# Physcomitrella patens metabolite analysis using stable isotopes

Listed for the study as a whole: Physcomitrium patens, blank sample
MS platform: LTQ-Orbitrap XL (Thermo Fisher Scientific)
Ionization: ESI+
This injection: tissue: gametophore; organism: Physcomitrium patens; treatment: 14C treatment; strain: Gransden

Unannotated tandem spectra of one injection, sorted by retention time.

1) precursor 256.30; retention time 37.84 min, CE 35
[85.01, 20 / 86.09, 10 / 121.20, 8 / 137.25, 7 / 145.22, 7 / 173.21, 12 / 178.88, 13 / 183.09, 8 / 193.27, 6 / 197.09, 11 / 199.14, 8 / 201.14, 10 / 211.15, 13 / 213.24, 6 / 215.24, 17 / 229.26, 22 / 239.20, 100 / 240.17, 7]

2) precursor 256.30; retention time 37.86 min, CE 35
[85.17, 2 / 97.01, 1 / 130.98, 1 / 153.15, 1 / 170.93, 1 / 185.20, 1 / 196.23, 1 / 197.20, 1 / 199.05, 1 / 208.87, 1 / 218.98, 1 / 221.11, 1 / 227.19, 1 / 235.06, 1 / 237.20, 2 / 239.18, 1 / 240.02, 1 / 256.37, 100]

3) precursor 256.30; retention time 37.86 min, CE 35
[85.06, 12 / 173.23, 9 / 177.18, 9 / 183.30, 20 / 187.20, 23 / 195.41, 9 / 197.15, 22 / 199.18, 19 / 201.15, 13 / 211.16, 13 / 213.18, 18 / 215.24, 23 / 219.31, 9 / 229.31, 22 / 239.08, 100 / 240.24, 9 / 242.52, 10 / 248.05, 10]

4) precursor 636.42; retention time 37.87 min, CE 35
[495.47, 11 / 618.33, 100]

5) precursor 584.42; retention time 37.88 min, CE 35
[183.07, 14 / 237.21, 13 / 255.18, 29 / 269.24, 14 / 270.28, 17 / 275.06, 12 / 297.37, 26 / 299.27, 12 / 345.25, 18 / 360.40, 19 / 363.34, 13 / 367.03, 17 / 441.26, 13 / 491.36, 12 / 492.41, 68 / 551.45, 21 / 566.31, 100 / 569.49, 18]

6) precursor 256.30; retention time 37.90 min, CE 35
[85.12, 1 / 194.97, 1 / 197.17, 1 / 234.06, 1 / 237.16, 4 / 238.11, 1 / 239.18, 2 / 256.32, 100]

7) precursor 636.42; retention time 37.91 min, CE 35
[495.44, 10 / 618.36, 100]

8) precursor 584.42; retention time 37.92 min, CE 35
[199.20, 11 / 211.23, 11 / 221.14, 10 / 223.23, 17 / 239.33, 11 / 255.18, 33 / 257.13, 14 / 259.35, 10 / 269.24, 14 / 270.20, 13 / 275.31, 11 / 297.20, 31 / 360.38, 18 / 492.26, 52 / 548.36, 13 / 551.38, 16 / 566.37, 100 / 569.33, 15]

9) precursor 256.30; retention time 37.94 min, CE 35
[85.07, 1 / 186.10, 1 / 196.06, 1 / 197.14, 1 / 198.02, 1 / 199.13, 1 / 200.23, 1 / 210.03, 1 / 212.23, 1 / 213.22, 1 / 214.25, 1 / 214.97, 1 / 220.20, 1 / 228.12, 1 / 238.17, 1 / 239.18, 1 / 241.29, 1 / 256.33, 100]

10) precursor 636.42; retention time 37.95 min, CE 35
[495.37, 11 / 618.35, 100]

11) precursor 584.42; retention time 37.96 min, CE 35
[187.29, 12 / 199.24, 14 / 209.23, 14 / 255.31, 31 / 269.23, 13 / 270.12, 11 / 275.29, 15 / 297.14, 24 / 349.32, 12 / 360.31, 26 / 363.30, 12 / 441.24, 11 / 474.46, 14 / 492.22, 70 / 533.38, 11 / 551.48, 16 / 566.36, 100 / 569.43, 17]

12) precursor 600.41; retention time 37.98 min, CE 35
[221.21, 11 / 222.15, 15 / 223.19, 8 / 365.32, 6 / 366.43, 5 / 378.35, 7 / 379.35, 9 / 393.36, 6 / 443.34, 8 / 444.32, 7 / 507.83, 13 / 508.60, 44 / 509.42, 100 / 510.36, 83 / 565.49, 10 / 566.43, 11 / 583.39, 66 / 584.37, 74]

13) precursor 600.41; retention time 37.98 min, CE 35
[209.20, 6 / 221.10, 13 / 222.18, 13 / 360.31, 5 / 365.28, 8 / 366.32, 7 / 378.30, 6 / 392.29, 5 / 442.19, 9 / 443.29, 6 / 507.50, 20 / 508.35, 86 / 509.38, 100 / 526.25, 5 / 564.43, 7 / 565.49, 9 / 582.41, 47 / 583.42, 67]

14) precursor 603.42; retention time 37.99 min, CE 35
[221.25, 6 / 222.20, 9 / 223.17, 9 / 224.31, 6 / 366.38, 6 / 379.28, 7 / 380.37, 6 / 393.33, 5 / 443.35, 6 / 444.26, 6 / 508.22, 12 / 509.36, 50 / 510.41, 100 / 511.44, 50 / 566.38, 11 / 567.42, 11 / 584.39, 75 / 585.38, 81]

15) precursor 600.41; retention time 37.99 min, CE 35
[209.26, 6 / 221.15, 17 / 222.30, 6 / 233.24, 4 / 281.29, 4 / 365.31, 8 / 377.31, 5 / 378.32, 4 / 391.34, 4 / 441.37, 7 / 442.41, 5 / 493.22, 4 / 507.36, 64 / 508.47, 100 / 563.47, 5 / 564.37, 8 / 581.46, 34 / 582.45, 52]

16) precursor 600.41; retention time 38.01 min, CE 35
[221.09, 11 / 222.16, 12 / 223.26, 7 / 365.34, 5 / 366.31, 6 / 378.29, 5 / 379.35, 6 / 393.42, 6 / 442.58, 5 / 443.45, 7 / 495.51, 5 / 508.40, 33 / 509.41, 100 / 510.37, 67 / 565.44, 11 / 566.52, 10 / 583.43, 68 / 584.39, 75]

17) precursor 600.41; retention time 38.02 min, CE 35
[221.15, 14 / 222.17, 13 / 223.22, 5 / 360.36, 6 / 365.29, 5 / 366.34, 7 / 378.35, 8 / 379.40, 6 / 392.36, 7 / 442.40, 10 / 443.39, 5 / 507.48, 24 / 508.34, 96 / 509.41, 100 / 564.36, 10 / 565.38, 12 / 582.40, 55 / 583.46, 77]

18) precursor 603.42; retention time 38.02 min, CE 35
[221.19, 7 / 222.25, 17 / 223.25, 11 / 224.20, 7 / 367.31, 7 / 378.35, 6 / 379.33, 7 / 380.30, 8 / 443.40, 6 / 444.34, 7 / 508.26, 14 / 509.57, 80 / 510.41, 100 / 511.41, 77 / 566.45, 13 / 567.56, 15 / 584.35, 79 / 585.43, 84]

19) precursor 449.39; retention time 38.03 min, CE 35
[225.22, 100 / 313.29, 8]

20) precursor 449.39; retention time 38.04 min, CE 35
[225.37, 100 / 313.29, 8]

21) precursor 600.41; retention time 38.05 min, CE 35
[209.25, 6 / 221.18, 9 / 222.21, 14 / 223.20, 8 / 366.37, 8 / 379.25, 6 / 392.47, 7 / 393.31, 6 / 442.45, 6 / 443.36, 9 / 507.42, 6 / 508.49, 46 / 509.40, 100 / 510.37, 78 / 565.45, 11 / 566.43, 12 / 583.45, 64 / 584.40, 76]

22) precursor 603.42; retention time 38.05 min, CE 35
[221.23, 6 / 222.24, 11 / 223.26, 8 / 366.31, 6 / 367.34, 5 / 379.38, 5 / 380.29, 5 / 394.33, 5 / 420.35, 5 / 444.45, 7 / 508.52, 13 / 509.42, 39 / 510.39, 100 / 511.35, 71 / 566.42, 9 / 567.51, 12 / 584.41, 53 / 585.43, 65]

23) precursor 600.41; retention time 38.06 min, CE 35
[209.21, 5 / 221.12, 15 / 222.12, 13 / 223.19, 5 / 365.30, 5 / 366.25, 5 / 378.34, 8 / 379.29, 5 / 392.31, 6 / 442.31, 7 / 494.33, 5 / 507.60, 21 / 508.39, 83 / 509.33, 100 / 564.43, 8 / 565.42, 12 / 582.39, 43 / 583.43, 65]

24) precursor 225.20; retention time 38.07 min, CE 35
[83.07, 4 / 100.05, 100 / 101.07, 5 / 143.12, 8]

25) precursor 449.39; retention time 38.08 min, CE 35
[225.24, 100 / 313.36, 8]

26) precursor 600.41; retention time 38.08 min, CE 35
[210.17, 6 / 221.24, 10 / 222.26, 14 / 223.22, 9 / 365.26, 6 / 366.34, 7 / 379.27, 8 / 393.36, 6 / 442.28, 6 / 443.32, 9 / 507.65, 6 / 508.51, 41 / 509.39, 100 / 510.42, 88 / 565.37, 8 / 566.39, 16 / 583.39, 60 / 584.40, 87]

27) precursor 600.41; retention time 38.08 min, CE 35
[221.14, 15 / 222.19, 14 / 223.31, 5 / 300.32, 5 / 365.22, 5 / 366.33, 8 / 378.27, 6 / 418.36, 5 / 442.33, 7 / 443.23, 7 / 495.47, 5 / 507.67, 24 / 508.53, 97 / 509.42, 100 / 564.40, 5 / 565.50, 15 / 582.40, 35 / 583.41, 72]

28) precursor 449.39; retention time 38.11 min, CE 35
[225.23, 100 / 313.33, 9]

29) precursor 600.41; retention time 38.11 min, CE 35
[221.21, 9 / 222.24, 15 / 223.19, 6 / 366.31, 8 / 367.34, 5 / 378.41, 5 / 379.32, 6 / 391.43, 5 / 393.29, 7 / 443.40, 8 / 507.59, 7 / 508.39, 30 / 509.38, 100 / 510.41, 84 / 565.42, 12 / 566.39, 16 / 583.46, 65 / 584.38, 70]

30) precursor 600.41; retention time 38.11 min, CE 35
[221.09, 12 / 222.19, 14 / 282.20, 6 / 365.31, 6 / 366.32, 5 / 378.30, 5 / 379.28, 5 / 416.39, 5 / 442.33, 9 / 443.29, 7 / 495.38, 5 / 507.52, 21 / 508.41, 90 / 509.38, 100 / 564.38, 7 / 565.44, 14 / 582.40, 47 / 583.47, 80]

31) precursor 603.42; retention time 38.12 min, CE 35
[221.22, 10 / 222.15, 9 / 223.12, 9 / 366.35, 6 / 367.30, 10 / 368.37, 6 / 379.30, 7 / 380.42, 6 / 443.27, 8 / 492.44, 6 / 508.58, 9 / 509.38, 50 / 510.37, 100 / 511.40, 98 / 566.46, 9 / 567.39, 18 / 584.50, 46 / 585.42, 90]

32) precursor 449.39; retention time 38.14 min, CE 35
[225.23, 100 / 313.28, 18]

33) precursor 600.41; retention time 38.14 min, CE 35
[221.16, 9 / 222.23, 14 / 223.18, 12 / 282.31, 5 / 366.26, 6 / 378.43, 7 / 379.36, 6 / 392.31, 7 / 393.34, 5 / 443.32, 9 / 444.36, 7 / 508.29, 28 / 509.37, 87 / 510.34, 100 / 565.30, 5 / 566.48, 13 / 583.40, 36 / 584.36, 82]

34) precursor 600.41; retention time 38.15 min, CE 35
[209.23, 6 / 221.23, 13 / 222.26, 10 / 365.23, 6 / 366.26, 5 / 377.11, 5 / 378.27, 9 / 392.28, 5 / 442.40, 10 / 443.45, 7 / 491.47, 5 / 507.34, 13 / 508.40, 90 / 509.47, 100 / 564.39, 10 / 565.46, 13 / 582.55, 55 / 583.53, 74]

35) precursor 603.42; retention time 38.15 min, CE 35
[211.31, 5 / 221.16, 8 / 222.22, 13 / 223.23, 9 / 367.35, 7 / 379.36, 6 / 380.15, 5 / 393.37, 6 / 443.38, 6 / 444.42, 8 / 508.34, 10 / 509.38, 43 / 510.40, 100 / 511.36, 69 / 566.41, 11 / 567.47, 16 / 584.45, 65 / 585.42, 80]

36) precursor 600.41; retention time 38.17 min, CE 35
[221.16, 9 / 222.22, 13 / 223.29, 8 / 282.23, 5 / 301.29, 5 / 366.33, 6 / 378.33, 5 / 379.35, 6 / 393.26, 7 / 443.39, 10 / 507.78, 7 / 508.51, 32 / 509.44, 100 / 510.47, 81 / 565.46, 10 / 566.38, 15 / 583.40, 57 / 584.37, 85]

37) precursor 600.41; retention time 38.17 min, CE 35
[221.07, 11 / 222.12, 12 / 223.20, 5 / 282.27, 5 / 365.42, 5 / 366.39, 5 / 392.28, 6 / 393.41, 5 / 442.34, 7 / 443.36, 6 / 507.28, 8 / 508.35, 64 / 509.36, 100 / 547.54, 5 / 564.46, 5 / 565.39, 10 / 582.44, 32 / 583.45, 62]

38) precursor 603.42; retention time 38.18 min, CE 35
[209.24, 6 / 221.16, 7 / 222.23, 15 / 223.25, 9 / 366.23, 8 / 367.30, 5 / 380.41, 6 / 393.37, 6 / 394.45, 5 / 444.33, 8 / 508.55, 14 / 509.51, 53 / 510.39, 100 / 511.42, 74 / 566.50, 14 / 567.41, 20 / 584.38, 66 / 585.41, 91]

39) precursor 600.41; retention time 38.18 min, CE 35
[209.19, 5 / 221.16, 18 / 222.26, 5 / 233.25, 5 / 281.25, 6 / 299.29, 5 / 365.30, 6 / 377.25, 7 / 378.29, 6 / 391.31, 6 / 441.35, 6 / 442.33, 8 / 507.38, 59 / 508.36, 100 / 563.44, 6 / 564.53, 12 / 581.54, 36 / 582.46, 59]

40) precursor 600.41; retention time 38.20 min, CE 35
[221.15, 10 / 222.19, 18 / 223.23, 7 / 365.46, 8 / 366.29, 6 / 379.27, 6 / 380.29, 5 / 392.36, 5 / 393.39, 6 / 443.33, 8 / 444.39, 6 / 508.42, 32 / 509.44, 100 / 510.42, 77 / 565.38, 10 / 566.43, 15 / 583.38, 59 / 584.37, 87]

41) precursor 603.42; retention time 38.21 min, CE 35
[221.05, 7 / 222.15, 12 / 223.25, 10 / 283.27, 5 / 366.35, 5 / 376.28, 5 / 393.49, 7 / 394.39, 5 / 443.57, 6 / 444.35, 6 / 508.42, 9 / 509.38, 47 / 510.42, 100 / 511.45, 60 / 566.40, 11 / 567.41, 16 / 584.44, 69 / 585.34, 75]

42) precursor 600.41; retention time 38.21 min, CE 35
[207.13, 5 / 221.09, 15 / 222.21, 14 / 360.39, 6 / 365.30, 7 / 366.33, 6 / 375.25, 5 / 378.32, 7 / 392.34, 6 / 442.36, 7 / 494.37, 5 / 507.34, 13 / 508.36, 93 / 509.33, 100 / 564.47, 7 / 565.40, 17 / 582.38, 55 / 583.45, 91]

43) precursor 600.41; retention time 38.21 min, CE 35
[221.17, 13 / 222.23, 7 / 281.22, 5 / 286.20, 4 / 299.29, 4 / 364.32, 4 / 365.30, 7 / 377.30, 4 / 378.21, 4 / 391.44, 4 / 402.39, 4 / 441.24, 4 / 442.41, 7 / 507.34, 40 / 508.31, 100 / 564.45, 13 / 581.36, 22 / 582.47, 55]

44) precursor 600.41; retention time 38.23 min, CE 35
[221.10, 10 / 222.13, 16 / 223.30, 7 / 365.31, 6 / 366.26, 6 / 367.30, 6 / 375.32, 5 / 379.30, 7 / 392.30, 6 / 393.34, 6 / 443.40, 7 / 508.52, 39 / 509.36, 83 / 510.35, 100 / 565.55, 11 / 566.46, 16 / 583.51, 62 / 584.45, 71]

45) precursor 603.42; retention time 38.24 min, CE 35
[221.30, 9 / 222.21, 13 / 223.19, 8 / 366.37, 5 / 367.35, 6 / 380.34, 6 / 393.36, 7 / 394.28, 5 / 443.38, 7 / 444.26, 6 / 508.20, 12 / 509.38, 50 / 510.38, 100 / 511.34, 55 / 566.44, 13 / 567.50, 16 / 584.43, 87 / 585.38, 80]

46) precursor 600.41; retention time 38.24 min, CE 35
[209.30, 6 / 221.15, 13 / 222.28, 13 / 365.16, 10 / 366.33, 7 / 374.33, 6 / 378.33, 10 / 392.26, 7 / 402.34, 6 / 442.36, 9 / 443.38, 7 / 507.26, 21 / 508.41, 100 / 509.41, 92 / 564.36, 11 / 565.41, 15 / 582.46, 67 / 583.43, 97]

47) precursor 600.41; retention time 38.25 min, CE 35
[209.19, 4 / 221.12, 16 / 222.16, 8 / 281.16, 5 / 364.38, 5 / 378.38, 4 / 392.33, 4 / 416.36, 4 / 441.43, 7 / 442.33, 7 / 490.34, 4 / 507.35, 52 / 508.35, 100 / 526.47, 5 / 563.48, 5 / 564.47, 10 / 581.61, 33 / 582.46, 59]

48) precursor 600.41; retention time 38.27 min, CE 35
[221.13, 13 / 222.18, 18 / 223.18, 11 / 366.34, 6 / 367.32, 6 / 378.25, 7 / 379.32, 7 / 393.38, 7 / 442.35, 6 / 443.32, 10 / 507.69, 10 / 508.60, 47 / 509.43, 100 / 510.45, 87 / 565.41, 13 / 566.36, 18 / 583.41, 77 / 584.48, 89]

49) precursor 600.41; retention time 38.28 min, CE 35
[209.19, 5 / 221.18, 15 / 222.14, 11 / 282.31, 5 / 365.25, 5 / 378.36, 7 / 379.40, 6 / 392.28, 5 / 393.38, 5 / 442.36, 6 / 443.33, 5 / 507.58, 22 / 508.41, 71 / 509.48, 100 / 564.50, 9 / 565.55, 12 / 582.39, 42 / 583.50, 72]

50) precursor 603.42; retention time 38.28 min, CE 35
[221.16, 7 / 222.22, 13 / 223.18, 9 / 289.26, 5 / 362.41, 6 / 367.33, 7 / 379.32, 6 / 393.38, 6 / 415.34, 5 / 444.38, 6 / 508.80, 19 / 509.55, 35 / 510.42, 100 / 511.39, 68 / 566.59, 10 / 567.40, 19 / 584.54, 70 / 585.43, 74]

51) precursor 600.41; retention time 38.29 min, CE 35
[221.10, 18 / 222.15, 6 / 233.23, 5 / 364.22, 5 / 365.38, 6 / 378.34, 5 / 391.39, 6 / 392.33, 6 / 441.44, 5 / 442.36, 7 / 490.42, 5 / 494.32, 5 / 507.45, 54 / 508.40, 100 / 563.51, 5 / 564.34, 10 / 581.40, 24 / 582.43, 67]

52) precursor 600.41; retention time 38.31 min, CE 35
[221.17, 6 / 222.27, 12 / 223.25, 8 / 366.22, 7 / 378.31, 6 / 380.43, 5 / 393.33, 5 / 443.25, 7 / 492.39, 5 / 496.49, 5 / 508.34, 28 / 509.37, 97 / 510.37, 100 / 548.45, 6 / 565.71, 13 / 566.52, 13 / 583.41, 42 / 584.50, 91]

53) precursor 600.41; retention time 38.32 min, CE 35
[209.19, 5 / 221.17, 13 / 222.15, 12 / 366.26, 6 / 378.42, 5 / 379.41, 5 / 392.38, 6 / 442.35, 7 / 443.36, 7 / 491.44, 5 / 495.35, 5 / 507.56, 12 / 508.33, 68 / 509.41, 100 / 564.49, 6 / 565.47, 15 / 582.40, 40 / 583.50, 79]

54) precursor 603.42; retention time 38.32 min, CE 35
[221.20, 7 / 222.23, 11 / 223.29, 10 / 224.19, 5 / 366.36, 5 / 367.41, 5 / 393.25, 5 / 443.39, 6 / 444.33, 6 / 445.41, 6 / 508.44, 11 / 509.36, 41 / 510.39, 100 / 511.47, 79 / 566.39, 9 / 567.39, 14 / 584.38, 50 / 585.40, 88]

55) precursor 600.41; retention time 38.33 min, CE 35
[207.17, 4 / 209.28, 5 / 221.11, 12 / 222.22, 6 / 233.10, 5 / 299.27, 5 / 364.31, 4 / 365.36, 5 / 377.28, 5 / 378.29, 4 / 392.36, 6 / 441.39, 4 / 442.46, 4 / 507.34, 43 / 508.42, 100 / 564.42, 10 / 581.46, 24 / 582.44, 64]

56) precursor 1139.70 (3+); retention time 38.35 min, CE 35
[756.69, 39 / 757.44, 29 / 800.25, 100 / 801.27, 71 / 802.27, 49 / 828.23, 30 / 829.35, 43 / 830.35, 24 / 935.42, 25 / 936.30, 23 / 993.23, 53 / 1027.95, 39 / 1028.81, 33 / 1085.55, 41 / 1086.44, 30 / 1758.69, 26 / 1814.35, 32 / 1816.11, 29]

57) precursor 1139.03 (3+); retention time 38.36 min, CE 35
[756.29, 23 / 757.29, 23 / 798.51, 22 / 799.76, 80 / 800.82, 100 / 801.75, 34 / 828.08, 28 / 828.85, 26 / 935.32, 30 / 991.37, 22 / 992.68, 23 / 993.48, 25 / 1027.38, 39 / 1028.49, 27 / 1084.46, 33 / 1085.35, 33 / 1177.30, 26 / 1814.64, 25]

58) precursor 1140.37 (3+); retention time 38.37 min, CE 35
[756.84, 41 / 757.73, 43 / 799.79, 65 / 800.83, 100 / 801.71, 92 / 802.58, 47 / 828.79, 39 / 829.85, 47 / 830.76, 48 / 936.27, 45 / 992.90, 43 / 993.81, 40 / 1027.81, 36 / 1028.91, 49 / 1030.09, 50 / 1085.92, 47 / 1757.62, 36 / 1815.25, 52]

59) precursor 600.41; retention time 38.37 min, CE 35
[221.23, 11 / 222.22, 11 / 223.17, 7 / 236.43, 5 / 288.23, 5 / 300.32, 5 / 393.47, 6 / 443.40, 7 / 444.29, 5 / 492.46, 6 / 508.59, 35 / 509.38, 69 / 510.32, 100 / 548.39, 5 / 565.50, 5 / 566.29, 16 / 583.56, 40 / 584.55, 70]

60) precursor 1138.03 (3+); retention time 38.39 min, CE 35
[756.10, 28 / 757.12, 41 / 799.22, 36 / 800.25, 100 / 801.26, 96 / 802.28, 46 / 828.80, 47 / 830.26, 41 / 935.88, 29 / 992.86, 37 / 993.81, 28 / 1027.81, 29 / 1029.36, 29 / 1085.49, 35 / 1756.55, 27 / 1813.57, 33 / 1814.70, 28 / 1815.79, 26]

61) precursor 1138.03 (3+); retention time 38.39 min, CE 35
[756.85, 33 / 757.48, 30 / 799.29, 59 / 800.33, 100 / 801.05, 59 / 801.81, 63 / 828.52, 33 / 829.37, 58 / 935.96, 38 / 991.46, 41 / 992.21, 37 / 1027.91, 45 / 1029.10, 42 / 1084.42, 34 / 1085.91, 39 / 1177.55, 32 / 1757.80, 37 / 1813.45, 34]

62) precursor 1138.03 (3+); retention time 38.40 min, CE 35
[756.16, 43 / 756.97, 30 / 799.33, 100 / 800.34, 100 / 801.15, 55 / 827.18, 37 / 828.24, 58 / 829.27, 41 / 934.29, 34 / 935.29, 36 / 991.33, 58 / 1027.16, 43 / 1027.86, 40 / 1083.34, 49 / 1084.41, 31 / 1175.52, 32 / 1245.41, 31 / 1813.66, 47]

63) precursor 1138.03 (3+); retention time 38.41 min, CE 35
[757.81, 30 / 758.67, 29 / 800.45, 81 / 801.40, 100 / 802.28, 80 / 803.26, 44 / 829.36, 47 / 830.47, 69 / 936.92, 43 / 992.88, 44 / 994.15, 70 / 1028.69, 32 / 1029.61, 38 / 1084.94, 29 / 1085.94, 54 / 1087.12, 40 / 1814.72, 37 / 1816.62, 32]

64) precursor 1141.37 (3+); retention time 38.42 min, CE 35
[757.18, 36 / 758.87, 35 / 800.72, 56 / 801.63, 100 / 802.53, 73 / 803.51, 52 / 830.72, 61 / 831.73, 33 / 880.44, 34 / 936.83, 38 / 937.83, 32 / 993.84, 38 / 994.81, 32 / 1029.16, 46 / 1030.90, 33 / 1086.86, 38 / 1122.85, 49 / 1819.85, 31]

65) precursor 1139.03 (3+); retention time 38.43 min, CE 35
[756.32, 39 / 757.30, 37 / 798.72, 70 / 799.84, 100 / 800.84, 84 / 801.62, 33 / 827.83, 35 / 829.11, 63 / 934.77, 33 / 936.34, 30 / 991.70, 59 / 993.22, 32 / 1027.95, 46 / 1083.96, 34 / 1084.89, 34 / 1085.85, 31 / 1176.50, 29 / 1815.49, 38]

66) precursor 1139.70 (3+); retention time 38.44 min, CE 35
[757.63, 29 / 799.77, 56 / 800.80, 100 / 801.82, 54 / 828.19, 31 / 829.03, 29 / 829.85, 40 / 935.39, 25 / 936.36, 25 / 991.85, 26 / 992.79, 32 / 993.76, 23 / 1028.08, 49 / 1029.35, 27 / 1083.91, 26 / 1084.97, 42 / 1086.38, 38 / 1815.55, 22]

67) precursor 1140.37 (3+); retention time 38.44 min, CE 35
[756.83, 32 / 757.64, 40 / 758.44, 30 / 800.31, 85 / 801.26, 100 / 802.29, 87 / 829.29, 60 / 830.18, 52 / 935.76, 35 / 936.71, 40 / 992.85, 44 / 993.98, 36 / 1027.97, 40 / 1028.90, 39 / 1029.99, 32 / 1086.19, 51 / 1086.99, 29 / 1759.15, 32]

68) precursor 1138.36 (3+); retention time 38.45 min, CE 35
[754.80, 27 / 756.70, 34 / 798.92, 58 / 799.83, 100 / 800.76, 53 / 801.72, 28 / 828.18, 63 / 829.13, 45 / 878.74, 29 / 934.87, 31 / 991.55, 34 / 992.37, 30 / 1027.31, 57 / 1083.41, 29 / 1084.32, 33 / 1085.23, 27 / 1358.22, 30 / 1757.58, 27]

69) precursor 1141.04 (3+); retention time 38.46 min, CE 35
[800.73, 62 / 801.73, 100 / 802.77, 42 / 829.96, 49 / 831.12, 36 / 936.40, 38 / 937.76, 24 / 993.95, 32 / 994.93, 28 / 1028.84, 26 / 1029.81, 27 / 1030.89, 25 / 1086.02, 34 / 1122.69, 24 / 1760.69, 22 / 1816.48, 25 / 1817.54, 22 / 1819.50, 21]

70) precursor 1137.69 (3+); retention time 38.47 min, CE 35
[756.10, 36 / 757.21, 50 / 799.35, 67 / 800.35, 100 / 801.35, 90 / 802.23, 37 / 828.28, 41 / 829.29, 63 / 830.08, 34 / 935.67, 33 / 991.89, 34 / 992.82, 55 / 993.83, 33 / 1027.89, 38 / 1029.33, 35 / 1083.95, 37 / 1084.90, 39 / 1757.40, 31]

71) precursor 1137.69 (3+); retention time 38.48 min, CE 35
[756.24, 32 / 757.20, 32 / 798.80, 44 / 799.83, 83 / 800.50, 44 / 801.15, 100 / 828.45, 50 / 829.30, 30 / 830.12, 30 / 935.38, 37 / 936.39, 31 / 991.64, 31 / 992.44, 49 / 993.55, 28 / 1027.07, 36 / 1028.17, 38 / 1084.88, 32 / 1814.56, 31]

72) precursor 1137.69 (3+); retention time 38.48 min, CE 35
[756.73, 26 / 757.80, 38 / 799.76, 51 / 800.83, 100 / 801.58, 31 / 802.39, 80 / 829.34, 39 / 830.21, 52 / 936.16, 40 / 992.34, 33 / 993.40, 41 / 1027.96, 29 / 1028.90, 44 / 1086.21, 41 / 1178.54, 25 / 1179.59, 27 / 1815.64, 33 / 1816.62, 28]

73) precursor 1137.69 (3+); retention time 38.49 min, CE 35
[755.72, 30 / 756.71, 46 / 798.81, 70 / 799.75, 100 / 800.71, 72 / 827.39, 25 / 828.27, 54 / 829.24, 31 / 934.40, 24 / 935.29, 32 / 991.40, 39 / 1027.38, 47 / 1028.31, 27 / 1083.84, 37 / 1084.86, 38 / 1119.43, 31 / 1176.49, 26 / 1657.43, 25]

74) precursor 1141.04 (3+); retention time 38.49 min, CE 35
[757.75, 37 / 758.71, 33 / 800.39, 77 / 801.38, 81 / 802.24, 100 / 803.72, 33 / 829.28, 43 / 830.25, 54 / 831.17, 34 / 936.40, 29 / 937.38, 34 / 992.66, 29 / 993.53, 47 / 1029.41, 45 / 1030.36, 40 / 1086.37, 50 / 1087.49, 36 / 1818.77, 27]
